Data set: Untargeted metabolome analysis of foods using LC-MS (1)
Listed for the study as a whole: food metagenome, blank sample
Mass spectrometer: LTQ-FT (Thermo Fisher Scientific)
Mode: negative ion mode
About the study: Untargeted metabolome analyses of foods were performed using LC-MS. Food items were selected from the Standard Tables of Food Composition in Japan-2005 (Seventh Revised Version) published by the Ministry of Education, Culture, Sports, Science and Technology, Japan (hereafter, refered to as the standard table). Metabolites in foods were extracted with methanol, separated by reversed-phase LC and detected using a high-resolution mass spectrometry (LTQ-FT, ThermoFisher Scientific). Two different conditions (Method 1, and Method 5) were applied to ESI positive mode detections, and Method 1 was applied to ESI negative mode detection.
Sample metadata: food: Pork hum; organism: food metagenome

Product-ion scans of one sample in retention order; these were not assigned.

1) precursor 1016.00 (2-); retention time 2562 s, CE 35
 ProductMz  intensity
    998.17        100
    946.16         14
    937.24         10
    955.05          9
    985.27          8
    994.21          6
    976.16          5
    989.04          5

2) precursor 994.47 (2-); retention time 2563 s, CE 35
 ProductMz  intensity
    945.85        100
    937.15         58
    867.79         15
    976.80          9
    977.44          6
    858.66          6
   1135.68          5
    928.33          5
    924.05          5
    746.69          5

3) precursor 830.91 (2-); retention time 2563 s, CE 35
 ProductMz  intensity
    812.93        100
    813.63         13
    803.78         12
    804.41         12
    799.93          8
    808.74          6
    798.18          5

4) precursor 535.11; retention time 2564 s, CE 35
 ProductMz  intensity
    367.17        100
    341.09         92
    359.12         13
    297.19         12
    172.92          9
    193.03          7
    323.15          5

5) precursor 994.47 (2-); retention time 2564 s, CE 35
 ProductMz  intensity
    945.81        100
    937.17         54
    867.79         18
    928.40          8
    858.79          6
    977.57          6
    976.70          6
   1135.53          4
    907.71          4

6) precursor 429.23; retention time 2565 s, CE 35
 ProductMz  intensity
    399.29        100
    411.36         38

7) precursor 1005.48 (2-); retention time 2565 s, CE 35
 ProductMz  intensity
    987.49        100
    988.13         57
    670.27          8
    965.76          8
    974.47          7
   1287.49          6
   1305.63          5

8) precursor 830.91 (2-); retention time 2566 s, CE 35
 ProductMz  intensity
    813.08        100
    803.90         16
    804.51         10
    800.02          8
    812.40          8
    786.70          8
    808.90          7
    791.06          5

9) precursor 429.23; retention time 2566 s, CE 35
 ProductMz  intensity
    399.27        100
    411.37         35

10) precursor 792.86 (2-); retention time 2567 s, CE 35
 ProductMz  intensity
    771.08        100
    735.66         39
    777.95         35
    762.11         27
    728.37         20
    691.78         20
    713.53         19
    769.12         18
    726.59         17
    756.15         17

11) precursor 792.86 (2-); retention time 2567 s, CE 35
 ProductMz  intensity
    771.12        100
    778.15         54
    735.63         39
    762.25         27
    772.13         25
    728.39         22
    784.09         21
    691.88         20
    775.60         19
    713.59         19

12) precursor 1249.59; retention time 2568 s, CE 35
 ProductMz  intensity
   1231.43        100
   1226.79         73
   1187.48         49
   1169.54         33
   1215.63         18
   1205.64         14
    902.54         14
   1197.58         12
   1217.64         11
   1213.60          8

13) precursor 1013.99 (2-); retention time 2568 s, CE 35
 ProductMz  intensity
    996.26        100
    842.70        100
    947.99         80
   1685.82         55
    939.36         52
    948.65         34
    997.01         31
   1686.77         26
    989.93         15
    981.72         14

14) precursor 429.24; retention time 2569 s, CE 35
 ProductMz  intensity
    399.32        100
    411.26         35

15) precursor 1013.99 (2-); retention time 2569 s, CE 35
 ProductMz  intensity
    842.62        100
    948.13         94
    996.60         89
   1685.83         58
    995.95         48
    939.35         36
   1686.82         20
    990.21         20
    827.71         18
    981.47         18

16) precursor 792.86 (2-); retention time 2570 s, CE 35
 ProductMz  intensity
    771.16        100
    778.12         61
    762.20         45
    735.60         45
    728.30         27
    713.59         24
    691.85         22
    769.15         22
    775.22         20
    772.28         17

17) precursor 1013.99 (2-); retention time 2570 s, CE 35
 ProductMz  intensity
    996.25        100
    842.49         71
    947.92         58
   1685.79         45
    939.30         24
    891.03         12
    655.43         10
    998.90         10
    827.59          9
    981.84          7

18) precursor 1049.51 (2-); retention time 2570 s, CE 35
 ProductMz  intensity
    878.20        100
   1031.74         81
    983.73         68
   1756.82         39
    974.83         29
   1005.49         25
    863.20         16
    926.46         13
   1757.89         13
    927.11         11

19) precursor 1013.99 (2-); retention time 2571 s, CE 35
 ProductMz  intensity
    948.19        100
    842.65         91
    996.34         83
   1685.78         44
    939.41         32
   1686.90         24
    997.09         21
    990.28         21
    890.97         20
    827.81         15

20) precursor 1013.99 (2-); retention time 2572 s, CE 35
 ProductMz  intensity
    948.03        100
    842.56         92
   1685.83         78
    996.51         74
    995.88         60
    890.91         28
    989.92         25
    939.00         21
    827.54         19
    939.61         17

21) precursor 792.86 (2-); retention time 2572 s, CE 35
 ProductMz  intensity
    771.17        100
    735.62         43
    777.94         40
    762.12         31
    778.60         26
    772.27         26
    713.56         25
    691.89         24
    728.32         23
    769.20         19

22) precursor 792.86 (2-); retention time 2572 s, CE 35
 ProductMz  intensity
    771.18        100
    778.14         71
    735.54         46
    692.05         44
    784.08         28
    772.10         28
    728.31         25
    713.52         24
    762.14         22
    775.13         21

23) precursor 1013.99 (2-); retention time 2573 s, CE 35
 ProductMz  intensity
    842.88        100
    948.37         91
    997.04         76
    996.37         67
   1686.81         53
    990.54         31
    939.45         26
    949.09         23
   1685.86         21
    891.35         20

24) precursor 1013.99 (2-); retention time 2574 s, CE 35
 ProductMz  intensity
    842.54        100
    947.95         97
    995.99         95
   1685.75         63
    996.71         43
    939.19         43
    890.92         29
    990.02         24
    987.38         13
    999.03         11

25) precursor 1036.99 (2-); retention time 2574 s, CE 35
 ProductMz  intensity
   1015.15        100
   1019.62         97
   1018.88         46
   1021.71         45
   1010.25         36
   1006.28         34
   1013.19         34
    993.27         34
    922.63         26
    972.63         23

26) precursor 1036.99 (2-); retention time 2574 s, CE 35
 ProductMz  intensity
   1006.10        100
   1018.35         74
   1019.32         68
   1014.81         48
    992.60         48
    932.57         26
    979.09         23
   1012.59         21
   1021.98         20
    799.26         20

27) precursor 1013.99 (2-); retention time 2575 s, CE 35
 ProductMz  intensity
    948.42        100
    842.86         99
    997.06         83
    996.41         67
   1686.81         48
    939.38         28
    949.04         26
    940.25         26
    843.50         25
    997.68         21

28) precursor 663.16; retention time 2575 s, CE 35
 ProductMz  intensity
    253.14        100
    619.09         94
    603.39         52
    644.51         30
    645.37         23
    605.68         22
    618.35         19
    589.69         17
    647.96         13
    653.43         12

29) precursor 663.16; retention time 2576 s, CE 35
 ProductMz  intensity
    618.95        100
    253.17         85
    645.34         73
    641.40         43
    603.30         33
    631.57         31
    627.07         30
    632.85         26
    644.27         19
    653.51         19

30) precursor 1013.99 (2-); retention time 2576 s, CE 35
 ProductMz  intensity
    948.39        100
    843.10         88
    996.54         84
    997.15         76
    939.70         48
   1686.88         47
   1686.02         30
    842.47         27
    891.39         24
    990.43         21

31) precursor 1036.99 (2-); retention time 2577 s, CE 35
 ProductMz  intensity
   1014.84        100
   1019.10         94
   1018.36         91
   1005.52         88
    981.89         55
    984.37         42
   1021.73         39
   1010.98         38
   1016.26         34
   1012.80         33

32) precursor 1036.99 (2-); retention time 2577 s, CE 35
 ProductMz  intensity
   1990.41        100
   1019.13         81
   1015.08         38
   1016.25         30
    967.11         26
   1004.43         24
    984.19         19
    969.54         18
    942.61         16
   1006.02         13

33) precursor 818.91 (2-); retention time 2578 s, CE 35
 ProductMz  intensity
    752.94        100
    801.05         13
    744.40          9

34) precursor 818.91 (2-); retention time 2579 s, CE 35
 ProductMz  intensity
    753.15        100
    801.18          9

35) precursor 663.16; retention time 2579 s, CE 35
 ProductMz  intensity
    253.13        100
    618.62         84
    644.30         54
    645.47         48
    619.32         39
    654.45         24
    640.52         23
    567.36         19
    597.28         18
    482.17         18

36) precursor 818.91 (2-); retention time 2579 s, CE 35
 ProductMz  intensity
    752.96        100
    801.07         12
    744.42          9

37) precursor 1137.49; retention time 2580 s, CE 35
 ProductMz  intensity
   1107.45        100
   1119.56         17
    859.46          6
   1118.92          6
    956.52          5
    666.45          5

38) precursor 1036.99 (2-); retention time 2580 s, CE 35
 ProductMz  intensity
   1019.54        100
   1015.30         46
    993.55         23
   1006.28         22
   1018.80         20
   1013.48         18
    962.75         17
   1016.21         17
    984.21         16
    944.22         13

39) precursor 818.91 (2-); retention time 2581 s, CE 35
 ProductMz  intensity
    753.16        100
    744.67         10
    801.24          8

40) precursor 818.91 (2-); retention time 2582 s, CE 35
 ProductMz  intensity
    752.96        100
    801.08         12
    744.37          9

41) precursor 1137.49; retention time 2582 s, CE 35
 ProductMz  intensity
   1107.48        100
   1119.51         20
    666.46          9
    859.38          6
   1120.49          6
    956.44          5

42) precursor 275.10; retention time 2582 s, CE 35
 ProductMz  intensity
    126.99        100
    231.09         11
    108.88         11
    147.01         10

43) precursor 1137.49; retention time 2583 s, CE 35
 ProductMz  intensity
   1107.49        100
   1108.50         74
   1119.51         27
   1120.47         24
    666.50          8
    859.35          7
    956.43          5

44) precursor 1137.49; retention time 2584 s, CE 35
 ProductMz  intensity
   1107.48        100
   1119.51         26
    859.48          9
    666.49          6
    956.48          6
   1120.60          5

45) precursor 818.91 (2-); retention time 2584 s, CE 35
 ProductMz  intensity
    753.13        100
    801.55          8
    744.56          7
    800.82          4

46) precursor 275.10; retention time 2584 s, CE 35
 ProductMz  intensity
    126.92        100
    231.20         13
    147.02         11
    109.01         10

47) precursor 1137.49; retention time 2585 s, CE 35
 ProductMz  intensity
   1107.48        100
   1108.49         81
   1120.49         29
   1119.49         25
    666.38          8
    956.43          7
    859.44          7
    860.47          5
   1121.44          5
    877.47          4

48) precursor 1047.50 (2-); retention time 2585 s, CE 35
 ProductMz  intensity
   1933.69        100
   1025.66         41
   1016.61         13
   1026.64         11
   1003.67          9
    997.31          5
   1008.11          5
    974.06          5

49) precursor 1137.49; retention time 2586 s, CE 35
 ProductMz  intensity
   1107.50        100
   1108.48         76
   1119.47         24
   1120.49         21
    859.46         10
    666.39          8
    956.47          7
    667.53          4
    860.37          4

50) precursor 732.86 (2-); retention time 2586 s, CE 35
 ProductMz  intensity
    723.95        100
    715.07         84
    603.06         58
    724.62         18
    468.40          7
    481.79          6
   1077.53          6
    594.16          6

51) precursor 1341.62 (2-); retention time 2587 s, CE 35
 ProductMz  intensity
   1323.78        100
   1310.77         49
   1301.78         38
   1319.72         22
   1314.68         21
   1293.16         11
   1458.58         11
   1493.60         10
   1315.37          9
   1189.46          8

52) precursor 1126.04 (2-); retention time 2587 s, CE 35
 ProductMz  intensity
   1108.23        100
   1027.76         15
   1095.25          9
   1036.65          9
   1086.30          7
   1093.19          7
   1018.50          6
   1102.24          5
    996.69          5

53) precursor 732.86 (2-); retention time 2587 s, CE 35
 ProductMz  intensity
    724.16        100
    603.15         31
    715.58         30
    714.85         28
    481.98          5
    594.14          4

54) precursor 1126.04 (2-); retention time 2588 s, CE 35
 ProductMz  intensity
   1108.23        100
   1018.76         12
   1093.35          9
   1095.22          9
   1027.49          8
   1086.25          7
   1028.12          6
   1099.27          6
   1036.54          6
   1102.10          4

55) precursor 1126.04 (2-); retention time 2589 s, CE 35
 ProductMz  intensity
   1107.97        100
   1027.53         15
   1018.52         12
   1094.95         10
   1036.61          9
   1086.00          7
   1093.04          7
    996.51          6
   1102.00          4

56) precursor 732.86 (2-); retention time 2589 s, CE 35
 ProductMz  intensity
    724.10        100
    715.09         70
    602.93         36
    603.54         13
    482.03         10
    659.70         10
    593.99          6
   1077.57          6
    468.39          6
    650.96          4

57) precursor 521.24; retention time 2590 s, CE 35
 ProductMz  intensity
    406.18        100
    362.28         10
    179.14          7
    477.42          5

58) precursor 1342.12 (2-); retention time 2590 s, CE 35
 ProductMz  intensity
   1323.77        100
   1310.79         50
   1314.78         33
   1301.68         32
   1319.62         25
   1292.65         11
   1476.39         10
   1458.59         10
   1493.52          9
   1324.64          8

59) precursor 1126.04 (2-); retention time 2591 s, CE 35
 ProductMz  intensity
   1108.24        100
   1027.47         13
   1036.73         10
   1018.75          8
   1099.15          8
   1028.12          8
   1086.20          7
   1095.00          6
   1093.48          5

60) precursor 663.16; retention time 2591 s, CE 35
 ProductMz  intensity
    605.18        100
    633.15         69
    519.33         62
    646.51         61
    619.73         57
    655.13         53
    645.55         33
    253.00         28
    641.22         26
    520.39         22

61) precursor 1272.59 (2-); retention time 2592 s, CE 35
 ProductMz  intensity
   1254.82        100
   1248.66         42
   1253.94         36
   1241.33         31
   1250.26         27
   1248.04         26
   1257.18         26
   1214.58         25
   1113.09         23
   1205.90         20

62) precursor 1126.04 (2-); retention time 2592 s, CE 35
 ProductMz  intensity
   1107.94        100
   1027.56         23
   1095.09         16
   1098.92         12
   1036.52          9
   1093.03          9
   1018.62          8
   1070.92          8
   1085.95          6
   1101.77          5

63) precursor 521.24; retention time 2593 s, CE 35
 ProductMz  intensity
    406.18        100
    362.22         10
    179.06          7
    477.24          5

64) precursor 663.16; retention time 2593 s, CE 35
 ProductMz  intensity
    605.35        100
    646.24         66
    645.37         42
    619.92         40
    619.17         35
    654.52         33
    519.38         32
    610.45         32
    607.06         28
    561.34         28

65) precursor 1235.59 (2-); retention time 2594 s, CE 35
 ProductMz  intensity
   1217.79        100
   1113.83         73
   1169.26         69
   1178.23         65
   1104.75         51
   1211.81         37
   1991.95         33
   1095.72         15
   1202.80         15
   1056.24         13

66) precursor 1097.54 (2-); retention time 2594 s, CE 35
 ProductMz  intensity
   1079.73        100
   1066.81          9
   1057.77          7
   1018.81          7
   1028.07          6
   1036.90          5
   1070.74          5
   1027.43          4

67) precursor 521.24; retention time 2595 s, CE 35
 ProductMz  intensity
    406.18        100
    362.25          8
    179.02          7

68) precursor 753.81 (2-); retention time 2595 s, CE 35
 ProductMz  intensity
    745.05        100
    713.16         46
    736.10         28
    722.09         24
    687.56         12
    730.17         11
    739.07         11
    628.35          7
    704.34          6
    696.54          5

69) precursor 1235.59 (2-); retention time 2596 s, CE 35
 ProductMz  intensity
   1217.81        100
   1113.77         81
   1169.26         75
   1178.10         44
   1104.81         44
   1211.84         38
   1178.75         21
   1202.83         16
   1095.94         13
   1220.83         11

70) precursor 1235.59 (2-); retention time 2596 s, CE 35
 ProductMz  intensity
   1217.67        100
   1113.57         77
   1169.03         75
   1178.04         57
   1104.67         48
   1211.47         36
   1056.03         19
   1154.01         18
   1202.66         17
   1208.61         16

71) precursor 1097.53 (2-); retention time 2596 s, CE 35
 ProductMz  intensity
   1079.74        100
   1066.77          9
   1027.79          9
   1057.66          6
   1018.53          6
   1064.76          6
   1070.64          5
   1036.71          4

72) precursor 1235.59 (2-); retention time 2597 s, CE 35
 ProductMz  intensity
   1217.83        100
   1113.88         91
   1169.34         85
   1104.79         60
   1178.79         52
   1178.11         43
   1211.95         33
   1218.69         31
   1056.25         19
   1170.15         16

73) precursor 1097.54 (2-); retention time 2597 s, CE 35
 ProductMz  intensity
   1079.50        100
   1027.49          8
   1066.51          8
   1057.60          8
   1018.57          8
   1070.52          7
   1064.50          6

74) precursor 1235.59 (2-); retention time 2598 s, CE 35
 ProductMz  intensity
   1217.81        100
   1113.75         83
   1169.28         70
   1104.77         47
   1178.02         41
   1211.78         36
   1178.66         35
   1220.85         18
   1056.25         17
   1202.85         16

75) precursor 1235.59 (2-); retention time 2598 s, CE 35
 ProductMz  intensity
   1217.88        100
   1169.30         79
   1113.88         78
   1178.35         67
   1104.93         65
   1212.23         25
   1218.69         24
   1098.90         18
   1170.17         17
   1095.83         15

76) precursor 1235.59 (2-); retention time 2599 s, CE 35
 ProductMz  intensity
   1217.59        100
   1113.52         74
   1178.00         72
   1987.61         66
   1169.05         55
   1104.58         48
   1211.59         36
   1095.70         20
   1056.13         18
   1154.07         16

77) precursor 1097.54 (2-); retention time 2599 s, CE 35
 ProductMz  intensity
   1079.70        100
   1018.67          8
   1027.66          8
   1066.73          6
   1057.65          5
   1070.76          4
   1036.80          4

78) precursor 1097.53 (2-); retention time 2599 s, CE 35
 ProductMz  intensity
   1079.45        100
   1027.47         11
   1018.46         10
   1057.58          8
   1066.55          8
   1070.40          7
   1036.47          5
   1075.45          5
   1064.61          4

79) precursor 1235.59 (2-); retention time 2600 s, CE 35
 ProductMz  intensity
   1217.74        100
   1169.05         79
   1113.54         78
   1178.11         70
   1104.61         62
   1211.61         38
   1095.74         21
   1056.15         19
    924.68         18
   1220.51         16

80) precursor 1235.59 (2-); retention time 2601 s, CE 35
 ProductMz  intensity
   1217.85        100
   1169.77         61
   1114.31         54
   1178.82         51
   1211.91         47
   1113.56         46
   1169.01         43
   1105.33         38
   1104.65         35
   1178.04         34

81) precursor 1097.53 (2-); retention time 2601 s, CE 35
 ProductMz  intensity
   1079.53        100
   1066.51         12
   1027.50          8
   1018.47          7
   1073.61          7
   1057.59          6
   1036.56          4
   1070.53          4

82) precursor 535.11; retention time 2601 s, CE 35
 ProductMz  intensity
    367.05        100
    341.15         67
    297.03         14
    172.96         13
    359.17          8
    323.16          7
    191.11          4

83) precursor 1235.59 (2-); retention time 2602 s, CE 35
 ProductMz  intensity
   1114.23        100
   1218.09         72
   1105.21         71
   1169.47         71
   1178.60         54
   1218.79         53
   1170.24         40
   1179.27         38
   1212.33         33
   1203.33         21

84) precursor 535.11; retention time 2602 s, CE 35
 ProductMz  intensity
    367.17        100
    341.08         77
    297.24         12
    172.98         10
    359.14          8
    193.05          5

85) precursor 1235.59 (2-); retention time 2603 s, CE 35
 ProductMz  intensity
   1114.17        100
   1218.11         73
   1169.53         67
   1218.78         59
   1178.55         54
   1105.02         39
   1212.32         36
   1170.34         33
   1105.74         28
   1179.27         27

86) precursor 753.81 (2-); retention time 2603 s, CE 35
 ProductMz  intensity
    744.92        100
    712.91         41
    735.93         35
    722.00         32
    687.55         17
    704.11         16
    628.47         14
    713.55         13
    730.07         13
    696.46          7

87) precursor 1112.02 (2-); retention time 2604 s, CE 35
 ProductMz  intensity
   1090.26        100
   1081.25         56
   1068.30         18
   1059.22         16
   1094.15         13
   1061.63          8
   1052.78          8
   1072.20          7
   1075.41          6
   1096.85          5

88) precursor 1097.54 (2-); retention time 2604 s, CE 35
 ProductMz  intensity
   1080.13        100
   1079.52         20
   1067.28          8
   1018.98          8
   1036.87          7
   1027.91          7
   1070.78          6
   1074.14          5
   1057.93          4

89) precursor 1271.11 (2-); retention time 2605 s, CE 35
 ProductMz  intensity
   1253.38        100
   1204.83         83
   1213.79         75
   1247.40         45
   1256.31         25
   1244.36         18
   1238.39         15
   1189.85         14
   1195.73         11
   1198.63         10

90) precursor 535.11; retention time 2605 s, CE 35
 ProductMz  intensity
    367.15        100
    341.17         77
    297.12         13
    359.17         12
    172.94         10
    323.12          7
    193.07          6
    167.06          5
    235.11          5

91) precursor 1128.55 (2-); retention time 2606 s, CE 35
 ProductMz  intensity
   1110.75        100
   1104.83         79
   1006.73         78
    997.69         56
   1113.79         53
    991.78         29
   1095.80         17
    982.82         13
    960.35         10
   1111.78          8

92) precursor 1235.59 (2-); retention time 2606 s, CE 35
 ProductMz  intensity
   1114.01        100
   1218.75         94
   1105.20         90
   1178.55         87
   1169.56         86
   1218.07         83
   1212.28         50
   1170.26         43
   1114.73         39
   1179.17         36

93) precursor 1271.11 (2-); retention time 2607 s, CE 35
 ProductMz  intensity
   1253.40        100
   1213.88         75
   1205.27         67
   1204.54         35
   1247.39         33
   1254.18         31
   1256.37         19
   1214.68         19
   1189.94         17
   1238.38         16

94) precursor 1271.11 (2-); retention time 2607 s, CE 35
 ProductMz  intensity
   1253.37        100
   1204.84         81
   1247.37         43
   1213.56         43
   1214.26         25
   1256.34         18
   1195.98         17
   1238.36         16
   1244.30         14
   1198.96         12

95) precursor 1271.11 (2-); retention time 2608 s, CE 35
 ProductMz  intensity
   1253.17        100
   1204.62         75
   1213.56         58
   1247.22         45
   1256.22         19
   1195.41         18
   1243.99         18
   1198.48         17
   1189.45         17
   1238.08         15

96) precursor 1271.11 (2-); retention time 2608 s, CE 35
 ProductMz  intensity
   1253.87        100
   1204.89         70
   1214.40         57
   1253.08         38
   1247.46         36
   1213.58         36
   1205.69         23
   1256.44         22
   1248.17         16
   1195.78         14

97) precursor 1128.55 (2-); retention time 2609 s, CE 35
 ProductMz  intensity
   1110.85        100
   1104.82         80
   1006.73         66
   1113.77         54
    997.71         41
    991.74         18
   1095.45         17
    960.39         12
    982.80         12
    951.85         11

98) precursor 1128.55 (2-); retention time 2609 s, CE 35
 ProductMz  intensity
   1110.65        100
   1104.64         78
   1006.61         68
    997.63         47
   1113.51         44
    991.67         27
   1109.79         21
   1095.54         16
    988.82         15
    951.52         13

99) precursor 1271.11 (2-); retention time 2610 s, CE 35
 ProductMz  intensity
   1253.38        100
   1213.84         71
   1204.53         52
   1205.17         40
   1247.37         38
   1256.48         20
   1189.84         15
   1244.70         14
   1198.98         12
   1238.06         12

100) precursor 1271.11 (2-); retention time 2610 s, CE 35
 ProductMz  intensity
   1253.16        100
   1204.58         93
   1213.55         87
   1247.11         42
   1256.17         23
   1198.49         20
   1189.72         17
   1238.17         16
    924.50         13
   1058.49         12
